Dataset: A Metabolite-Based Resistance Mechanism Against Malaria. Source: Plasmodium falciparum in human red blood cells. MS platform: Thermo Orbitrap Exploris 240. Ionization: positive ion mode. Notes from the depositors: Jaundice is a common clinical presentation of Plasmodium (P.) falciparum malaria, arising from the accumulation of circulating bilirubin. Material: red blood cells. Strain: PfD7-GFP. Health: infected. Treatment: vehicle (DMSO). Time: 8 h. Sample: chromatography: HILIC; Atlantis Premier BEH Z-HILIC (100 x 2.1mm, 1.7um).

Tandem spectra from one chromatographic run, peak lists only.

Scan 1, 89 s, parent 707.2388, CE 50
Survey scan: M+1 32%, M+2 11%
585.0952:87
240.4853:94
184.0283:100
126.9590:82

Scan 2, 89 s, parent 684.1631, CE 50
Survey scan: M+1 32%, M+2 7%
656.1698:21
594.1697:41
521.1393:100
498.1507:22
316.2257:20
73.0466:21

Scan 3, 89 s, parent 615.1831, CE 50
615.1841:100
557.1642:20
556.1711:60
498.1505:21
497.1561:62
496.1497:51
495.1450:10
494.1304:3
483.1276:6
482.1344:14
481.1278:7
467.1051:5
466.0978:4
299.8332:3
279.8006:4
164.1273:3
148.9120:3
122.8555:3
84.0021:3

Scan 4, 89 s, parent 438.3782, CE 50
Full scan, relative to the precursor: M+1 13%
167.8770:62
127.0397:57
89.0598:100
55.9472:49

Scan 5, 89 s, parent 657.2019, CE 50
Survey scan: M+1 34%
519.7617:88
335.5320:100
322.6588:99
317.9811:95
123.6231:96
111.6537:82

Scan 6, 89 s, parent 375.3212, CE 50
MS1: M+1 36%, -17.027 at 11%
161.5718:92
159.8261:100
54.5146:78

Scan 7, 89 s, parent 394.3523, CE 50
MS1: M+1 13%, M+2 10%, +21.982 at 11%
394.3490:90
134.0969:79
89.0600:100
55.2258:75

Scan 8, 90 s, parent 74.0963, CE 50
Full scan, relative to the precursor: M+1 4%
74.0964:100
46.0651:12

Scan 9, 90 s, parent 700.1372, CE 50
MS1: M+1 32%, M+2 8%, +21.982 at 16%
617.1774:100
498.1520:58
325.1504:48
133.1202:43

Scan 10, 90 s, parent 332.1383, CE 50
240.2686:26
91.0542:100
58.0651:40

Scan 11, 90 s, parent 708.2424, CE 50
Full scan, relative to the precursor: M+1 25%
607.3951:38
551.3293:61
495.2654:100
439.2021:49
437.4095:17
383.1418:71
327.0766:82
204.1929:17
191.0023:20
105.9201:17
89.9542:15

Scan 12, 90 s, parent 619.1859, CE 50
619.1802:100
560.1690:51
559.1646:5
558.1650:7
501.1524:45
500.1520:41
499.1494:23
498.1461:8
486.1309:9
485.1270:7
484.1262:7
483.1223:4
471.1095:3

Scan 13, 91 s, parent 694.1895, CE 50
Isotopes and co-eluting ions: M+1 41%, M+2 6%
618.1811:100
617.1810:15
616.1766:41
559.1687:60
558.1644:13
557.1595:40
500.1563:42
499.1490:32
498.1473:47
497.1444:25
484.1261:8
483.1272:9

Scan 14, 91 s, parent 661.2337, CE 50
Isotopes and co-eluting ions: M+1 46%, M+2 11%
617.1823:20
616.1823:92
615.1741:19
557.1666:90
544.1577:48
498.1499:100
497.1418:58
485.1432:53
484.1344:18
483.1303:32
219.2364:16
142.8186:16

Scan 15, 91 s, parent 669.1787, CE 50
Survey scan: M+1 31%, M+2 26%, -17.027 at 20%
627.4940:13
616.1770:100
557.1608:69
498.1506:43
497.1404:34
476.1837:15
241.8009:14
176.8027:15

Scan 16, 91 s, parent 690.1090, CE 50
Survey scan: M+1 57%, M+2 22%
616.1773:95
557.1608:100
498.1513:76
497.1408:43
490.3944:26
74.9720:23

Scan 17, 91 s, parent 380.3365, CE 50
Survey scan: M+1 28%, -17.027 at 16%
345.5728:89
168.7927:88
118.0092:100
95.1626:85
79.0928:88
59.2847:88
54.7498:88
50.3213:90

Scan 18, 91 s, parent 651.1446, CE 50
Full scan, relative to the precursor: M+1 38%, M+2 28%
651.1451:50
615.1686:100
600.1420:18
592.1312:36
557.1620:66
556.1571:21
542.1395:45
541.1323:40
498.1491:67
497.1389:81
483.1293:72
482.1205:53
481.1175:17
298.9497:14

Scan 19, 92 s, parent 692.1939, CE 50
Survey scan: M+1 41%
682.2878:8
614.1797:100
555.1680:72
496.1542:73
495.1483:43
479.3584:8
165.9081:9

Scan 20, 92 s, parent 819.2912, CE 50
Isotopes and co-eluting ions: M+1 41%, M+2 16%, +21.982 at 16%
616.1760:100
557.1634:72
498.1504:56
497.1426:34
483.1292:12
468.1002:3
441.5089:2
353.1687:2
201.8660:2

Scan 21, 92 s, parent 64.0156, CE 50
43.6001:100

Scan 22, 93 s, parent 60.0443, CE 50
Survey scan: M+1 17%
60.0444:100
43.0178:37
42.0337:2

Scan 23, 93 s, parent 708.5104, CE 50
617.1869:38
572.1960:34
558.1700:53
551.3301:100
495.2693:97
439.2063:98
383.1413:93
327.0804:97
251.0459:46
142.0328:36

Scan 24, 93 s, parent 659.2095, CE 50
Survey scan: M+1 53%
583.2991:100
388.0202:90
305.7818:96
93.9821:86

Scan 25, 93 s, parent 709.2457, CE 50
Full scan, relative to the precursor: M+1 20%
496.2754:100
254.2255:80
216.9526:77
106.8783:74
89.9258:67

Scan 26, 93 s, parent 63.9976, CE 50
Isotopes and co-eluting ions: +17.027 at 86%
53.2558:97
48.8624:100

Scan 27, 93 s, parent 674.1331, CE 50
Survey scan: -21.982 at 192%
616.1782:100
594.1662:20
557.1651:80
498.1505:47
497.1436:39
361.1465:17
222.2774:19

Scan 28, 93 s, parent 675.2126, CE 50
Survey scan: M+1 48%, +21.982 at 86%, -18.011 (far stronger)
617.1790:74
616.1841:68
596.2259:54
558.1747:100
499.1528:69
498.1467:55
482.5328:56
196.0434:48
93.8851:51

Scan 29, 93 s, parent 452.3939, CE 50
323.9216:50
195.0462:50
191.0786:47
109.8571:48
89.0599:100

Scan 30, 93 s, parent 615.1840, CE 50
615.1829:100
557.1626:13
556.1701:57
555.1670:4
541.1482:1
498.1496:15
497.1554:57
496.1496:40
495.1443:6
483.1301:3
482.1320:12
481.1254:7
480.1187:2
470.1352:1
468.1097:2
467.1090:4
466.1017:3

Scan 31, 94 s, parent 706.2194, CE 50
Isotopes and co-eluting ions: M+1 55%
616.1761:100
557.1650:99
498.1459:50
399.8487:38
80.9659:32

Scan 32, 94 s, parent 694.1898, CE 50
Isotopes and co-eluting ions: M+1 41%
619.1845:81
618.1806:14
617.1796:100
616.1766:24
560.1729:48
559.1694:21
558.1666:84
557.1666:17
501.1565:27
500.1552:32
499.1524:82
498.1467:59
497.1437:17
484.1314:19
483.1241:8
467.0907:6
378.7329:6
166.9287:6

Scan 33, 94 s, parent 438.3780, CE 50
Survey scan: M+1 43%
212.9474:40
156.0380:39
92.0412:42
89.0597:100

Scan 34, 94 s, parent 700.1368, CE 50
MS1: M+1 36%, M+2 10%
610.1473:100
503.7171:86
187.1025:86
128.4168:84
127.4462:81
96.2917:70
74.7389:75

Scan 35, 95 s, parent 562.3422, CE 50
406.4257:86
350.3019:88
226.6774:85
218.4654:82
189.3514:100
143.0801:89

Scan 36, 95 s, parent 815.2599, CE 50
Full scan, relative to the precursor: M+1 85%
683.2828:19
616.1752:100
557.1603:91
498.1510:54
497.1438:47
380.3394:16
317.9379:17
225.1007:16
165.0452:15

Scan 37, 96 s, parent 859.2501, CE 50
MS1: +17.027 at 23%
617.1793:26
616.1758:100
558.1627:29
557.1635:57
516.2311:13
499.1594:13
498.1473:78
497.1444:42
489.5403:13
487.8579:11
228.1599:12
180.2310:13

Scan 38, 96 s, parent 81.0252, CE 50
65.9935:100
64.9856:5
64.0142:12
63.0064:45
48.9908:3
42.0338:16

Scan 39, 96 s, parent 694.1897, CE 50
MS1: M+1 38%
618.1819:100
617.1810:17
616.1744:50
559.1673:62
558.1680:17
557.1631:52
500.1558:36
499.1521:49
498.1490:42
497.1406:25
496.1311:6
484.1263:7
483.1249:15
470.1164:5
300.1832:5
163.9276:4

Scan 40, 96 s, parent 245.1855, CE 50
214.3567:97
138.4851:100

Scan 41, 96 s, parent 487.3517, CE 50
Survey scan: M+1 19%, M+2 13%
483.4772:56
473.7145:52
460.5547:51
403.9420:60
346.3315:100
69.0125:54

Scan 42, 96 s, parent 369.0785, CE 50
364.2961:57
275.0383:58
261.0215:100
236.1006:44
114.9307:46
59.9732:41
55.9106:40

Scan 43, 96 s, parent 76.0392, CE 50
76.0394:100
55.3521:27
52.8180:27
46.2554:27
45.0789:30
44.0303:25
41.7363:24
41.3465:27

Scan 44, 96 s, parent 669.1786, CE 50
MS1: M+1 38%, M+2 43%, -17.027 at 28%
616.1765:93
557.1659:100
498.1550:47
497.1378:34
310.0943:27
262.8843:25
156.0395:24
127.1257:26
77.9585:21

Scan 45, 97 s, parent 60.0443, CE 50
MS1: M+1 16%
60.0443:100
43.0178:37
42.0338:1

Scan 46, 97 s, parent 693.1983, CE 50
615.1832:98
557.1688:63
556.1723:78
498.1452:53
497.1547:83
496.1490:100
354.7921:46
310.3530:53
109.1133:43

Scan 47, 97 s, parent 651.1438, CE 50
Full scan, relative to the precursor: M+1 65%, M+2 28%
651.1503:28
616.1772:23
615.1701:100
600.1420:14
592.1309:18
557.1643:65
556.1570:13
542.1401:32
541.1319:32
498.1482:55
497.1421:60
496.1346:12
483.1277:66
482.1207:45
481.1111:10
468.1021:13
467.0969:10
347.2884:8
99.0103:8

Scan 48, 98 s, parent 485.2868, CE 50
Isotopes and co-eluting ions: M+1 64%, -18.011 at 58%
349.9009:87
342.0600:78
302.2851:100
261.0124:100
248.9279:92
146.0176:92
79.0401:91

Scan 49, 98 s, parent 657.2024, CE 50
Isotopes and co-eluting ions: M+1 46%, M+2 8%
588.2494:91
286.2023:97
111.8703:100
72.0174:93

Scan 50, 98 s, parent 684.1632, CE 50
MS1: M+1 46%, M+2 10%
656.1660:22
638.1548:19
638.0278:4
629.9450:5
612.1805:15
594.1685:60
579.1469:16
562.1682:5
550.1818:14
521.1394:100
498.1475:20
497.1382:9
296.0060:3
262.1141:4

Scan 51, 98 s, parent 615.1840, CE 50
615.1840:100
557.1637:20
556.2828:3
556.1703:69
555.1673:5
541.1527:2
498.1499:21
497.1554:78
496.1500:46
495.1439:9
483.1286:5
482.1319:13
481.1266:10
480.1189:3
468.1131:2
467.1093:6
466.0994:3
455.1097:2
